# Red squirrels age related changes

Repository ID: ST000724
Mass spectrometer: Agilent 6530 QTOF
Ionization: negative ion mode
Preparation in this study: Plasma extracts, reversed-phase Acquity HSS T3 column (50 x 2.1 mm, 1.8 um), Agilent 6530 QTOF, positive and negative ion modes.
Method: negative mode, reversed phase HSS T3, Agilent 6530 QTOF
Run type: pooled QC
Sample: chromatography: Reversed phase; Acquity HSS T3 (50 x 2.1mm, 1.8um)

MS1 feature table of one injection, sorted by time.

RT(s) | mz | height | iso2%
1400 | 862.581 | 2.2e3 | 23
1400 | 844.568 | 1.5e3 | -
1401 | 691.500 | 1.4e3 | -
1401 | 194.925 | 1.3e3 | -
1401 | 650.441 | 5.0e3 | 10
1401 | 816.541 | 1.5e3 | -
1402 | 860.564 | 3.0e3 | -
1402 | 316.944 | 1.3e3 | -
1403 | 426.207 | 1.5e3 | -
1403 | 119.036 | 7.4e3 | -
1403 | 589.448 | 6.3e3 | -
1403 | 281.248 | 3.7e3 | -
1403 | 279.233 | 3.5e3 | -
1403 | 846.584 | 2.9e3 | -
1403 | 284.267 | 2.8e3 | -
1403 | 527.411 | 2.6e3 | -
1403 | 477.305 | 2.6e3 | -
1403 | 355.321 | 2.4e3 | -
1403 | 449.315 | 1.8e3 | -
1403 | 365.266 | 1.7e3 | -
1403 | 381.263 | 1.6e3 | -
1403 | 131.046 | 1.6e3 | -
1403 | 483.327 | 1.3e3 | -
1403 | 565.446 | 1.3e3 | -
1404 | 173.928 | 6.3e3 | -
1404 | 573.453 | 4.5e3 | -
1404 | 255.232 | 4.1e3 | -
1404 | 553.425 | 3.9e3 | -
1404 | 391.288 | 3.3e3 | -
1404 | 145.926 | 3.1e3 | -
1404 | 165.895 | 2.7e3 | -
1404 | 168.030 | 1.7e3 | -
1405 | 763.558 | 1.3e3 | -
1406 | 524.300 | 1.6e3 | -
1406 | 335.295 | 2.6e3 | -
1406 | 445.214 | 1.3e3 | -
1406 | 426.207 | 1.3e3 | -
1407 | 433.236 | 3.9e3 | -
1407 | 385.311 | 2.3e3 | -
1407 | 886.579 | 2.0e3 | -
1407 | 445.210 | 1.9e3 | -
1407 | 173.958 | 3.0e3 | -
1407 | 457.234 | 2.0e3 | -
1407 | 842.556 | 1.8e3 | -
1407 | 884.561 | 1.3e3 | -
1408 | 138.897 | 1.7e3 | -
1408 | 583.375 | 2.9e3 | 39
1408 | 561.380 | 2.8e3 | -
1408 | 593.409 | 2.8e3 | -
1408 | 705.520 | 2.6e3 | -
1409 | 174.956 | 4.9e3 | -
1409 | 102.948 | 2.4e3 | -
1409 | 553.425 | 4.6e3 | -
1410 | 505.333 | 1.6e3 | -
1410 | 327.186 | 1.6e3 | -
1411 | 638.440 | 4.4e3 | 11
1411 | 716.489 | 2.6e3 | -
1411 | 323.294 | 1.3e3 | -
1412 | 785.545 | 5.5e3 | 15
1412 | 620.292 | 3.9e3 | -
1412 | 844.568 | 2.0e3 | -
1412 | 164.924 | 1.4e3 | -
1412 | 637.432 | 2.4e3 | -
1412 | 361.311 | 1.3e3 | -
1413 | 627.403 | 2.3e3 | 47
1413 | 862.579 | 1.9e3 | -
1414 | 136.894 | 4.7e3 | -
1414 | 182.900 | 1.9e3 | -
1414 | 607.390 | 1.7e3 | -
1414 | 748.518 | 1.3e3 | 53
1414 | 857.519 | 6.7e3 | 21
1414 | 652.455 | 3.2e3 | 12
1414 | 575.467 | 1.6e3 | -
1414 | 758.537 | 1.4e3 | -
1415 | 102.945 | 2.5e3 | -
1415 | 138.895 | 2.8e3 | -
1415 | 352.917 | 1.5e3 | -
1415 | 393.171 | 1.5e3 | -
1415 | 184.899 | 1.5e3 | -
1415 | 397.333 | 1.4e3 | -
1416 | 846.584 | 4.0e3 | 38
1416 | 924.596 | 2.2e3 | -
1416 | 761.545 | 2.1e3 | 24
1416 | 497.340 | 2.6e3 | -
1416 | 934.610 | 2.0e3 | -
1416 | 771.530 | 1.3e3 | -
1417 | 768.541 | 4.2e3 | 46
1417 | 778.566 | 2.9e3 | -
1417 | 732.558 | 2.0e3 | -
1417 | 348.946 | 1.7e3 | -
1417 | 870.583 | 1.5e3 | -
1417 | 555.442 | 5.3e3 | -
1417 | 132.939 | 2.0e3 | -
1417 | 816.543 | 1.8e3 | -
1418 | 489.216 | 2.5e3 | -
1418 | 164.927 | 1.6e3 | -
1419 | 327.185 | 1.7e3 | -
1420 | 459.228 | 9.7e3 | 39
1420 | 750.547 | 9.1e3 | -
1420 | 379.283 | 5.7e3 | -
1420 | 749.544 | 5.0e3 | -
1420 | 449.198 | 5.0e3 | 67
1420 | 440.225 | 4.4e3 | -
1420 | 787.523 | 4.4e3 | -
1420 | 347.272 | 2.4e3 | -
1420 | 357.300 | 2.0e3 | -
1420 | 725.524 | 1.9e3 | -
1420 | 447.270 | 1.9e3 | -
1420 | 488.201 | 1.6e3 | -
1420 | 369.255 | 1.5e3 | -
1420 | 817.543 | 1.4e3 | -
1420 | 740.519 | 1.4e3 | 66
1420 | 739.517 | 1.4e3 | -
1420 | 453.192 | 1.3e3 | -
1420 | 709.507 | 5.4e3 | 52
1420 | 498.231 | 4.1e3 | -
1420 | 474.221 | 3.0e3 | 43
1420 | 411.220 | 2.5e3 | -
1420 | 629.240 | 2.4e3 | -
1420 | 615.238 | 2.3e3 | -
1420 | 430.194 | 2.1e3 | -
1420 | 855.513 | 2.0e3 | -
1420 | 470.266 | 1.9e3 | -
1420 | 439.168 | 1.5e3 | -
1420 | 777.495 | 1.4e3 | -
1421 | 792.539 | 1.9e3 | 29
1422 | 564.403 | 2.8e3 | -
1422 | 567.350 | 1.6e3 | -
1422 | 568.358 | 1.9e3 | -
1422 | 788.433 | 1.8e3 | -
1422 | 132.942 | 1.8e3 | -
1422 | 363.948 | 1.5e3 | -
1423 | 642.426 | 5.6e3 | 36
1423 | 165.894 | 1.3e3 | -
1423 | 710.416 | 1.3e3 | -
1423 | 226.978 | 1.4e3 | -
1424 | 752.544 | 3.7e3 | 48
1424 | 787.551 | 2.6e3 | -
1424 | 510.267 | 4.7e3 | 16
1424 | 194.924 | 2.0e3 | -
1424 | 456.218 | 1.4e3 | -
1425 | 840.529 | 1.3e3 | -
1425 | 773.550 | 3.4e3 | -
1425 | 684.409 | 3.3e3 | 22
1425 | 803.511 | 2.8e3 | -
1425 | 718.504 | 2.4e3 | -
1425 | 842.554 | 1.7e3 | -
1425 | 255.233 | 1.6e3 | -
1425 | 221.903 | 1.5e3 | -
1425 | 497.337 | 1.3e3 | -
1426 | 881.523 | 4.4e3 | 18
1426 | 949.509 | 2.1e3 | -
1426 | 871.501 | 1.6e3 | -
1426 | 875.508 | 1.4e3 | -
1426 | 812.506 | 3.1e3 | -
1426 | 509.344 | 2.0e3 | -
1426 | 428.187 | 1.7e3 | -
1426 | 805.515 | 1.3e3 | -
1426 | 654.402 | 1.3e3 | -
1427 | 890.517 | 4.2e3 | 27
1427 | 207.923 | 2.7e3 | -
1427 | 148.931 | 2.1e3 | -
1427 | 958.504 | 1.7e3 | 30
1427 | 812.501 | 4.1e3 | -
1427 | 906.616 | 2.1e3 | -
1428 | 818.555 | 9.4e3 | 19
1428 | 146.924 | 4.7e3 | -
1428 | 192.928 | 4.3e3 | -
1428 | 886.542 | 2.0e3 | -
1428 | 808.528 | 1.9e3 | 82
1428 | 173.959 | 5.2e3 | -
1428 | 231.931 | 4.9e3 | -
1428 | 755.548 | 3.5e3 | 46
1429 | 621.437 | 4.7e3 | 15
1429 | 750.530 | 4.3e3 | -
1429 | 760.557 | 3.8e3 | -
1429 | 611.409 | 3.7e3 | -
1429 | 138.894 | 3.0e3 | -
1429 | 352.918 | 1.9e3 | -
1429 | 775.561 | 1.6e3 | -
1429 | 184.898 | 1.3e3 | -
1430 | 721.548 | 1.5e3 | -
1431 | 937.514 | 2.0e3 | -
1431 | 863.512 | 1.7e3 | -
1431 | 927.484 | 1.3e3 | 51
1432 | 798.529 | 7.1e3 | 16
1432 | 763.560 | 5.5e3 | -
1432 | 869.526 | 4.2e3 | 23
1432 | 791.510 | 3.3e3 | 45
1432 | 788.512 | 1.4e3 | -
1432 | 164.920 | 1.4e3 | -
1432 | 753.533 | 1.3e3 | -
1432 | 806.553 | 1.3e3 | -
1432 | 233.029 | 4.2e3 | -
1432 | 872.545 | 2.9e3 | -
1432 | 859.505 | 2.1e3 | 44
1432 | 937.508 | 2.0e3 | -
1432 | 831.548 | 1.3e3 | -
1433 | 363.327 | 1.7e3 | -
1433 | 291.990 | 1.6e3 | -
